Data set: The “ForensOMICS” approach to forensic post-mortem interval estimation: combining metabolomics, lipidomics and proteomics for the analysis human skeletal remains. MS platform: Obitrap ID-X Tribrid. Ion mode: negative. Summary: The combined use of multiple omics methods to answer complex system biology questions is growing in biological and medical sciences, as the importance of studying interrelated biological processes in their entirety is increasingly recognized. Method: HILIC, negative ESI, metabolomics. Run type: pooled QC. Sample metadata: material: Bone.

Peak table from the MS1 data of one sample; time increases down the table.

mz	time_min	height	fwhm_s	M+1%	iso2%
425.163	1.67	1.3e5	4	-	-
455.137	1.67	1.2e5	4	-	-
372.101	1.67	1.2e5	2	-	-
384.101	1.67	1.1e5	4	-	-
429.158	1.67	1.1e5	3	-	-
497.235	1.67	1.1e5	8	-	-
367.211	1.67	1.1e5	8	-	-
540.190	1.67	1.1e5	4	-	-
597.248	1.67	9.5e4	5	-	-
541.260	1.67	9.0e4	8	-	-
368.105	1.67	8.6e4	2	-	-
542.206	1.67	8.6e4	3	-	-
745.239	1.67	8.5e4	2	-	-
569.254	1.67	8.4e4	5	-	-
471.256	1.67	8.3e4	5	-	-
523.213	1.67	8.2e4	2	-	-
667.308	1.67	7.6e4	7	-	-
537.229	1.67	7.5e4	3	-	-
525.230	1.67	7.4e4	7	-	-
598.014	1.67	7.3e4	4	-	-
428.177	1.67	7.2e4	4	-	-
499.164	1.67	7.0e4	2	-	-
404.168	1.67	6.0e4	4	-	-
453.209	1.67	5.8e4	5	-	-
471.220	1.67	5.3e4	4	-	-
438.197	1.67	5.1e4	8	-	-
399.200	1.67	4.8e4	7	-	-
432.162	1.67	4.8e4	4	-	-
386.116	1.68	1.6e5	2	-	-
471.169	1.68	1.6e5	4	-	-
369.226	1.68	1.6e5	6	-	-
398.116	1.68	1.4e5	3	-	-
396.187	1.68	1.4e5	10	-	-
510.216	1.68	1.4e5	5	-	-
456.207	1.68	1.4e5	4	-	-
370.258	1.68	1.3e5	4	-	-
498.216	1.68	1.2e5	5	-	-
414.111	1.68	1.2e5	4	-	-
442.191	1.68	1.2e5	5	-	-
583.269	1.68	1.1e5	4	42	-
540.226	1.68	1.0e5	2	-	-
507.218	1.68	9.1e4	5	-	-
548.018	1.68	8.9e4	5	-	-
467.173	1.68	8.6e4	4	-	-
415.181	1.68	8.6e4	3	-	-
695.335	1.68	8.4e4	5	-	-
624.297	1.68	8.3e4	7	-	-
454.191	1.68	8.2e4	6	-	-
412.132	1.68	7.8e4	4	-	-
623.262	1.68	7.6e4	4	-	-
393.227	1.68	7.4e4	7	-	-
570.288	1.68	7.3e4	4	-	-
385.221	1.68	6.5e4	4	-	-
610.281	1.68	6.5e4	7	-	-
663.345	1.68	6.4e4	4	-	-
499.251	1.68	6.3e4	10	-	-
600.298	1.68	5.9e4	7	-	-
481.314	1.68	5.4e4	3	-	-
653.326	1.68	5.1e4	7	-	-
451.230	1.68	5.1e4	5	-	-
368.156	1.68	4.5e4	5	-	-
410.166	1.68	4.5e4	7	-	-
444.971	1.69	2.4e5	5	-	-
370.121	1.69	2.4e5	4	-	-
427.179	1.69	2.1e5	4	-	-
455.174	1.69	1.8e5	4	-	-
373.171	1.69	1.6e5	6	-	-
377.232	1.69	1.4e5	6	-	-
400.132	1.69	1.3e5	4	-	-
363.142	1.69	1.2e5	5	-	-
379.247	1.69	1.0e5	7	-	-
375.217	1.69	1.0e5	4	-	-
382.121	1.69	1.0e5	4	-	-
368.192	1.69	9.4e4	8	-	-
485.184	1.69	9.2e4	4	-	-
527.245	1.69	8.7e4	8	-	-
396.137	1.69	8.3e4	3	-	-
655.441	1.69	8.2e4	5	-	-
439.179	1.69	7.7e4	3	-	-
681.356	1.69	7.6e4	5	-	-
523.250	1.69	7.5e4	9	-	-
582.287	1.69	7.2e4	6	-	-
594.286	1.69	7.0e4	8	-	-
626.314	1.69	6.7e4	4	-	-
557.292	1.69	6.4e4	9	-	-
357.226	1.69	6.3e4	8	-	-
357.207	1.69	6.1e4	8	-	-
711.366	1.69	6.1e4	6	-	-
370.171	1.69	6.0e4	13	-	-
363.179	1.69	5.6e4	6	-	-
352.219	1.69	5.6e4	4	-	-
385.257	1.69	5.5e4	5	-	-
486.218	1.69	5.4e4	4	-	-
693.319	1.69	4.6e4	7	-	-
418.971	1.70	2.5e5	5	-	-
483.331	1.70	1.9e5	8	-	-
357.263	1.70	1.3e5	5	-	-
654.107	1.70	1.3e5	4	-	-
657.455	1.70	1.1e5	5	-	-
555.276	1.70	1.1e5	8	-	-
440.213	1.70	9.9e4	9	-	-
481.240	1.70	9.5e4	9	-	-
490.228	1.70	9.5e4	5	-	-
495.256	1.70	9.5e4	11	-	-
512.232	1.70	9.4e4	5	-	-
470.223	1.70	9.3e4	7	-	-
527.282	1.70	8.9e4	9	-	-
390.162	1.70	8.8e4	4	-	-
414.147	1.70	8.5e4	4	-	-
596.303	1.70	8.1e4	5	-	-
426.197	1.70	7.8e4	10	-	-
554.293	1.70	7.4e4	13	-	-
452.213	1.70	6.4e4	11	-	-
353.212	1.70	6.2e4	4	-	-
458.223	1.70	5.6e4	7	-	-
597.324	1.70	5.5e4	6	-	-
515.227	1.70	4.7e4	5	-	-
466.352	1.70	4.7e4	5	-	-
356.192	1.70	4.7e4	5	-	-
401.078	1.70	4.6e4	4	-	-
534.982	1.71	1.9e5	5	-	-
361.237	1.71	1.6e5	19	-	-
410.202	1.71	1.5e5	8	-	-
380.975	1.71	1.5e5	4	-	-
536.234	1.71	1.4e5	7	-	-
497.394	1.71	1.3e5	4	-	-
355.247	1.71	1.1e5	5	-	-
384.137	1.71	9.4e4	5	-	-
522.982	1.71	8.1e4	8	-	-
569.292	1.71	7.6e4	6	-	-
397.275	1.71	7.5e4	6	-	-
440.299	1.71	7.2e4	5	-	-
506.987	1.71	7.1e4	5	-	-
495.219	1.71	6.8e4	8	-	-
553.262	1.71	6.7e4	19	-	-
597.285	1.71	6.7e4	4	-	-
356.143	1.71	6.5e4	4	-	-
397.258	1.71	6.5e4	4	-	-
371.155	1.71	6.3e4	2	-	-
484.238	1.71	6.0e4	10	-	-
371.223	1.71	5.9e4	5	-	-
518.223	1.71	5.8e4	8	-	-
482.223	1.71	5.6e4	5	-	-
537.266	1.71	5.5e4	7	-	-
738.378	1.71	5.5e4	5	-	-
408.186	1.71	5.4e4	6	-	-
424.964	1.71	5.2e4	2	-	-
803.068	1.72	1.4e5	6	-	-
497.271	1.72	1.1e5	8	-	-
442.228	1.72	1.0e5	10	-	-
518.989	1.72	8.2e4	4	-	-
441.195	1.72	7.8e4	5	-	-
392.975	1.72	7.5e4	5	-	-
494.968	1.72	7.3e4	3	-	-
384.187	1.72	7.2e4	11	-	-
619.418	1.72	7.0e4	9	-	-
367.160	1.72	6.7e4	11	-	-
361.150	1.72	6.4e4	7	-	-
649.447	1.72	6.3e4	3	-	-
566.292	1.72	6.3e4	3	-	-
395.191	1.72	6.1e4	4	-	-
584.304	1.72	5.0e4	4	-	-
399.236	1.72	4.9e4	14	-	-
525.266	1.73	1.2e5	10	-	-
414.234	1.73	1.1e5	5	-	-
382.208	1.73	1.1e5	9	-	-
639.444	1.73	1.1e5	9	56	-
369.176	1.73	1.0e5	11	-	-
353.181	1.73	9.5e4	7	-	-
385.170	1.73	8.4e4	6	-	-
509.271	1.73	8.3e4	12	-	-
380.191	1.73	8.2e4	18	-	-
414.197	1.73	8.1e4	8	-	-
511.286	1.73	8.1e4	6	-	-
381.263	1.73	7.5e4	11	-	-
484.334	1.73	7.1e4	5	-	-
518.281	1.73	7.0e4	3	-	-
437.215	1.73	6.2e4	15	-	-
356.248	1.73	6.0e4	9	-	-
393.175	1.73	4.9e4	3	-	-
642.344	1.73	4.7e4	7	-	-
500.233	1.73	4.6e4	4	-	-
357.244	1.74	1.6e5	12	24	-
424.218	1.74	1.3e5	9	-	-
354.232	1.74	1.3e5	6	-	-
488.181	1.74	1.0e5	5	-	-
454.229	1.74	8.6e4	9	-	-
539.281	1.74	8.3e4	10	-	-
375.165	1.74	8.0e4	6	-	-
381.176	1.74	7.4e4	8	-	-
438.234	1.74	7.2e4	16	-	-
455.225	1.74	7.1e4	8	-	-
394.208	1.74	6.9e4	4	-	-
400.218	1.74	6.7e4	6	-	-
529.297	1.74	6.4e4	5	-	-
571.308	1.74	6.0e4	5	-	-
474.272	1.74	5.3e4	7	-	-
397.170	1.74	5.0e4	6	-	-
534.281	1.74	4.6e4	4	-	-
664.063	1.75	1.8e5	6	52	-
426.234	1.75	1.4e5	7	-	-
475.269	1.75	1.2e5	4	-	-
470.260	1.75	1.2e5	9	-	-
357.176	1.75	1.0e5	7	-	-
440.249	1.75	9.7e4	7	-	-
523.287	1.75	9.3e4	5	-	-
468.244	1.75	8.9e4	5	-	-
428.213	1.75	8.2e4	12	-	-
412.254	1.75	6.7e4	6	-	-
472.239	1.75	6.7e4	9	-	-
395.204	1.75	6.5e4	13	-	-
521.271	1.75	5.8e4	11	-	-
469.277	1.75	5.4e4	5	-	-
486.255	1.75	5.4e4	5	-	-
409.207	1.75	5.3e4	9	-	-
453.245	1.75	5.1e4	6	-	-
398.203	1.76	1.5e5	8	-	-
621.434	1.76	1.3e5	16	-	-
412.218	1.76	1.3e5	8	-	-
371.192	1.76	1.2e5	7	-	-
396.223	1.76	1.1e5	5	-	-
444.244	1.76	1.0e5	8	-	-
355.160	1.76	9.7e4	9	-	-
458.260	1.76	9.4e4	7	-	-
388.219	1.76	9.4e4	3	-	-
367.197	1.76	9.4e4	9	-	-
383.192	1.76	9.2e4	10	-	-
536.298	1.76	8.9e4	4	-	-
513.266	1.76	8.8e4	7	-	-
430.228	1.76	7.9e4	7	-	-
454.265	1.76	7.8e4	9	-	-
456.244	1.76	7.5e4	14	-	-
387.187	1.76	7.5e4	8	-	-
444.208	1.76	7.4e4	4	-	-
555.313	1.76	7.3e4	4	-	-
413.201	1.76	7.0e4	8	-	-
452.249	1.76	7.0e4	9	-	-
398.239	1.76	6.9e4	8	-	-
384.247	1.76	6.9e4	5	-	-
537.302	1.76	6.7e4	9	-	-
370.207	1.76	6.5e4	10	-	-
564.329	1.76	6.4e4	5	-	-
466.265	1.76	6.2e4	5	-	-
391.196	1.76	5.4e4	8	-	-
621.352	1.76	5.2e4	6	-	-
717.481	1.76	5.0e4	5	-	-
489.321	1.76	4.9e4	2	-	-
472.219	1.76	4.4e4	3	-	-
387.273	1.77	2.4e5	6	22	-
355.197	1.77	1.7e5	7	-	-
359.221	1.77	1.4e5	14	-	-
385.207	1.77	9.8e4	7	-	-
472.275	1.77	7.6e4	10	-	-
413.238	1.77	7.4e4	6	-	-
401.202	1.77	6.6e4	9	-	-
449.273	1.77	6.2e4	12	-	-
381.213	1.77	6.1e4	9	-	-
495.331	1.77	6.1e4	4	-	-
415.217	1.77	5.9e4	10	-	-
430.265	1.77	5.5e4	6	-	-
520.304	1.77	5.3e4	6	-	-
500.271	1.77	5.0e4	8	-	-
724.869	1.78	1.7e5	5	-	-
562.954	1.78	1.3e5	6	-	-
369.213	1.78	1.2e5	7	-	-
506.288	1.78	1.2e5	5	-	-
973.071	1.78	1.1e5	8	-	-
465.320	1.78	1.0e5	11	-	-
961.201	1.78	1.0e5	8	59	-
416.213	1.78	8.0e4	9	-	-
593.357	1.78	7.9e4	5	-	-
522.283	1.78	7.5e4	6	-	-
736.135	1.78	7.1e4	3	-	-
375.272	1.78	6.8e4	5	-	-
553.296	1.78	6.8e4	8	-	-
635.367	1.78	6.6e4	3	-	-
612.951	1.78	6.6e4	5	-	-
523.087	1.78	6.5e4	6	-	-
398.275	1.78	6.5e4	4	-	-
508.304	1.78	6.4e4	3	-	-
579.342	1.78	6.0e4	5	-	-
613.355	1.78	6.0e4	3	-	-
397.207	1.78	5.8e4	8	-	-
484.276	1.78	5.6e4	8	-	-
522.320	1.78	5.4e4	5	-	-
860.844	1.78	5.1e4	2	-	-
356.279	1.78	4.8e4	8	-	-
364.197	1.78	4.6e4	5	-	-
402.233	1.78	4.5e4	6	-	-
443.210	1.78	4.5e4	5	-	-
656.882	1.79	2.4e5	6	-	-
373.207	1.79	1.2e5	5	-	-
359.192	1.79	1.0e5	7	-	-
650.381	1.79	1.0e5	10	-	-
808.831	1.79	1.0e5	4	-	-
792.856	1.79	9.4e4	5	-	-
550.314	1.79	9.2e4	5	-	-
444.280	1.79	8.8e4	10	-	-
399.222	1.79	7.5e4	11	-	-
401.238	1.79	7.4e4	11	-	-
427.252	1.79	7.4e4	10	-	-
525.302	1.79	7.1e4	10	-	-
568.307	1.79	6.5e4	14	-	-
519.255	1.79	6.1e4	8	-	-
482.260	1.79	5.9e4	5	-	-
536.335	1.79	5.2e4	3	-	-
527.318	1.79	5.0e4	3	-	-
426.269	1.79	4.9e4	3	-	-
374.253	1.79	4.8e4	6	-	-
446.159	1.79	4.6e4	10	-	-
445.180	1.79	4.5e4	4	-	-
369.263	1.79	8.6e4	12	-	-
410.239	1.79	5.3e4	9	-	-
443.248	1.79	4.7e4	11	-	-
565.332	1.80	7.5e4	11	-	-
537.096	1.80	6.7e4	8	-	-
439.266	1.80	5.5e4	9	-	-
470.894	1.80	5.2e4	2	-	-
538.882	1.80	4.4e4	6	-	-
672.856	1.81	2.2e5	8	-	-
649.378	1.81	2.2e5	8	-	-
552.856	1.81	1.7e5	7	-	-
741.054	1.81	1.7e5	9	32	-
620.843	1.81	1.4e5	8	-	-
415.254	1.81	1.1e5	8	-	-
433.126	1.81	1.1e5	6	-	-
377.193	1.81	9.7e4	10	-	-
383.227	1.81	8.9e4	9	-	-
453.924	1.81	8.4e4	9	-	-
536.367	1.81	8.4e4	8	-	-
501.113	1.81	7.9e4	5	-	-
563.429	1.81	7.8e4	8	-	-
369.249	1.81	7.6e4	8	-	-
367.232	1.81	7.0e4	8	-	-
420.282	1.81	6.7e4	11	-	-
974.074	1.81	6.2e4	5	-	-
415.136	1.81	6.0e4	5	-	-
426.320	1.81	5.5e4	9	-	-
451.228	1.81	5.1e4	4	-	-
541.160	1.81	4.5e4	4	-	-
605.081	1.81	4.3e4	6	-	-
567.175	1.82	2.0e5	9	-	-
515.129	1.82	1.8e5	5	32	-
383.240	1.82	1.7e5	10	-	-
583.116	1.82	1.4e5	6	-	-
740.844	1.82	1.3e5	8	-	-
401.121	1.82	1.2e5	9	-	-
405.185	1.82	1.1e5	6	-	-
395.128	1.82	1.1e5	6	-	-
397.243	1.82	1.1e5	8	-	-
651.104	1.82	9.0e4	5	-	-
381.280	1.82	8.4e4	12	-	-
463.115	1.82	8.3e4	6	-	-
756.817	1.82	8.1e4	5	-	-
469.108	1.82	8.0e4	8	-	-
709.449	1.82	7.0e4	11	-	-
669.380	1.82	5.9e4	8	-	-
489.167	1.82	5.7e4	6	-	-
445.045	1.82	5.6e4	7	-	-
589.898	1.82	5.5e4	5	-	-
537.339	1.82	5.1e4	11	-	-
551.318	1.82	5.0e4	6	-	-
429.185	1.83	1.8e5	7	-	-
440.996	1.83	1.4e5	7	-	-
635.162	1.83	1.4e5	8	-	-
583.170	1.83	1.1e5	9	-	-
487.001	1.83	9.4e4	7	-	-
839.124	1.83	8.1e4	7	-	-
387.259	1.83	7.7e4	6	-	-
493.316	1.83	7.4e4	13	-	-
771.137	1.83	7.3e4	8	-	-
473.274	1.83	7.3e4	8	-	-
559.022	1.83	6.6e4	8	-	-
552.362	1.83	6.6e4	9	-	-
395.228	1.83	5.8e4	11	-	-
531.103	1.83	5.7e4	7	-	-
481.144	1.83	5.4e4	5	-	-
413.158	1.83	4.8e4	3	-	-
353.198	1.84	2.4e5	8	35	-
447.175	1.84	1.8e5	8	27	-
421.181	1.84	1.3e5	6	-	-
515.162	1.84	1.1e5	10	-	-
535.364	1.84	1.0e5	10	-	-
579.424	1.84	9.6e4	24	-	-
623.397	1.84	9.5e4	6	-	-
625.411	1.84	8.5e4	8	-	-
688.830	1.84	8.3e4	7	-	-
443.285	1.84	7.0e4	7	-	-
719.147	1.84	6.9e4	3	-	-
681.429	1.84	6.8e4	8	-	-
605.873	1.84	5.6e4	5	-	-
500.376	1.84	4.7e4	6	-	-
359.186	1.85	1.6e5	10	28	-
484.869	1.85	1.5e5	7	-	-
416.881	1.85	1.2e5	7	-	-
358.991	1.85	1.1e5	11	-	-
427.304	1.85	7.9e4	10	-	-
448.145	1.85	6.9e4	5	-	-
598.438	1.85	6.7e4	8	-	-
589.412	1.85	6.5e4	9	-	-
